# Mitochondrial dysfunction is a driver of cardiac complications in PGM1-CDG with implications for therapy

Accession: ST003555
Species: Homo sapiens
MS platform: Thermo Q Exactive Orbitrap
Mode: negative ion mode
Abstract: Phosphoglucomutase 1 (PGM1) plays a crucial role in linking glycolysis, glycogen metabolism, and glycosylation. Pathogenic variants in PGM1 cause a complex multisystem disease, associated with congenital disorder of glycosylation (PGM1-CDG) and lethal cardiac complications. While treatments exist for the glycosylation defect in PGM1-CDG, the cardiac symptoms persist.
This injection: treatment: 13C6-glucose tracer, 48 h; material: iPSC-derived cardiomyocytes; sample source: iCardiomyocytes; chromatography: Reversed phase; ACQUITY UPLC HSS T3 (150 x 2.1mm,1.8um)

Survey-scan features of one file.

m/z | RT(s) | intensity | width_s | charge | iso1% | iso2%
128.011 | 543 | 1.7e7 | 5 | - | - | -
92.034 | 543 | 6.1e8 | 2 | - | - | -
89.024 | 543 | 1.0e8 | 3 | - | - | -
134.895 | 543 | 9.0e7 | 6 | 1 | 0 | 31
89.024 | 544 | 1.2e8 | 2 | - | - | -
92.034 | 545 | 7.5e8 | 6 | 1 | 0 | 1
91.031 | 546 | 4.3e7 | 4 | - | - | -
185.076 | 546 | 2.4e7 | 10 | - | - | -
89.025 | 547 | 1.3e8 | 2 | 1 | 0 | 1
91.031 | 547 | 4.4e7 | 9 | - | - | -
92.034 | 548 | 7.7e8 | 6 | 1 | 0 | -
89.024 | 548 | 1.3e8 | 8 | 1 | 11 | -
96.970 | 548 | 3.9e7 | 3 | - | - | -
128.035 | 548 | 3.3e8 | 5 | 1 | 6 | -
128.035 | 549 | 3.3e8 | 3 | 1 | 6 | -
92.034 | 550 | 6.8e8 | 3 | - | - | -
128.035 | 550 | 4.3e8 | 2 | 1 | 4 | -
96.970 | 551 | 3.8e7 | 5 | - | - | -
96.970 | 552 | 4.5e7 | 3 | - | - | -
92.034 | 553 | 6.0e8 | 5 | - | - | -
128.035 | 554 | 6.0e8 | 5 | - | - | -
96.970 | 554 | 4.7e7 | 2 | - | - | -
96.970 | 555 | 5.7e7 | 2 | - | - | -
128.035 | 556 | 6.5e8 | 7 | 1 | 6 | 1
92.035 | 556 | 3.3e8 | 5 | - | - | -
116.929 | 557 | 2.3e7 | 5 | - | - | -
96.970 | 560 | 6.1e7 | 3 | - | - | -
129.039 | 560 | 2.7e7 | 4 | - | - | -
92.035 | 560 | 1.8e8 | 2 | - | - | -
141.017 | 560 | 2.0e7 | 6 | - | - | -
96.970 | 561 | 6.6e7 | 4 | - | - | -
116.929 | 562 | 3.2e7 | 2 | - | - | -
92.035 | 562 | 1.3e8 | 4 | - | - | -
116.929 | 564 | 3.3e7 | 3 | - | - | -
96.970 | 565 | 6.4e7 | 4 | - | - | -
116.929 | 566 | 3.6e7 | 4 | - | - | -
141.017 | 567 | 2.3e7 | 17 | - | - | -
92.035 | 570 | 7.0e7 | 10 | - | - | -
115.921 | 570 | 1.9e7 | 10 | - | - | -
116.929 | 570 | 3.5e7 | 10 | - | - | -
115.921 | 575 | 1.8e7 | 3 | - | - | -
307.079 | 578 | 2.9e7 | 9 | - | - | -
115.921 | 578 | 1.9e7 | 9 | - | - | -
103.040 | 578 | 1.8e7 | 3 | - | - | -
87.009 | 578 | 1.8e7 | 5 | - | - | -
141.017 | 578 | 2.1e7 | 7 | - | - | -
87.009 | 581 | 1.9e7 | 2 | - | - | -
306.076 | 582 | 1.5e8 | 20 | 1 | 23 | 4
308.082 | 582 | 1.2e8 | 19 | - | - | -
310.089 | 582 | 4.8e7 | 19 | - | - | -
309.086 | 582 | 4.3e7 | 19 | - | - | -
311.092 | 582 | 2.2e7 | 18 | 1 | 32 | 13
87.009 | 585 | 2.0e7 | 7 | - | - | -
87.009 | 588 | 2.3e7 | 4 | - | - | -
92.035 | 589 | 3.1e7 | 9 | - | - | -
103.040 | 590 | 2.4e7 | 9 | - | - | -
116.929 | 591 | 3.8e7 | 3 | - | - | -
87.009 | 591 | 2.5e7 | 4 | - | - | -
87.009 | 593 | 2.3e7 | 2 | - | - | -
116.929 | 594 | 3.9e7 | 5 | - | - | -
103.040 | 594 | 2.0e7 | 2 | - | - | -
115.921 | 596 | 2.5e7 | 12 | - | - | -
92.035 | 596 | 2.3e7 | 13 | - | - | -
116.929 | 598 | 2.8e7 | 5 | - | - | -
96.970 | 599 | 2.7e7 | 3 | - | - | -
115.921 | 599 | 2.3e7 | 2 | - | - | -
96.970 | 601 | 2.3e7 | 3 | - | - | -
87.009 | 606 | 1.9e7 | 5 | - | - | -
116.929 | 607 | 2.4e7 | 2 | - | - | -
87.009 | 612 | 2.3e7 | 5 | - | - | -
90.019 | 612 | 2.3e7 | 2 | - | - | -
116.929 | 614 | 2.8e7 | 2 | - | - | -
141.017 | 614 | 2.3e7 | 3 | - | - | -
90.019 | 616 | 5.8e7 | 2 | - | - | -
87.009 | 619 | 3.1e7 | 2 | - | - | -
90.019 | 621 | 8.9e7 | 5 | - | - | -
90.019 | 622 | 9.2e7 | 2 | - | - | -
96.970 | 623 | 2.4e7 | 27 | - | - | -
90.019 | 624 | 9.9e7 | 4 | 1 | 0 | 1
87.009 | 624 | 3.2e7 | 6 | - | - | -
103.040 | 624 | 2.2e7 | 5 | - | - | -
116.929 | 626 | 2.9e7 | 2 | - | - | -
116.929 | 627 | 3.4e7 | 5 | - | - | -
87.009 | 628 | 3.6e7 | 2 | 1 | 8 | -
115.921 | 628 | 2.3e7 | 3 | - | - | -
87.009 | 630 | 4.1e7 | 8 | - | - | -
115.921 | 631 | 2.7e7 | 5 | - | - | -
116.929 | 633 | 3.5e7 | 2 | - | - | -
103.040 | 637 | 2.6e7 | 3 | - | - | -
141.017 | 639 | 3.5e7 | 2 | - | - | -
87.009 | 639 | 4.7e7 | 5 | - | - | -
116.929 | 639 | 3.6e7 | 8 | - | - | -
103.040 | 639 | 2.6e7 | 6 | - | - | -
141.017 | 640 | 3.5e7 | 7 | - | - | -
115.921 | 640 | 3.1e7 | 6 | - | - | -
96.970 | 641 | 2.2e7 | 9 | - | - | -
87.009 | 642 | 4.6e7 | 2 | - | - | -
141.017 | 642 | 3.7e7 | 6 | - | - | -
87.009 | 644 | 5.2e7 | 8 | - | - | -
103.040 | 644 | 2.7e7 | 5 | 1 | 4 | 1
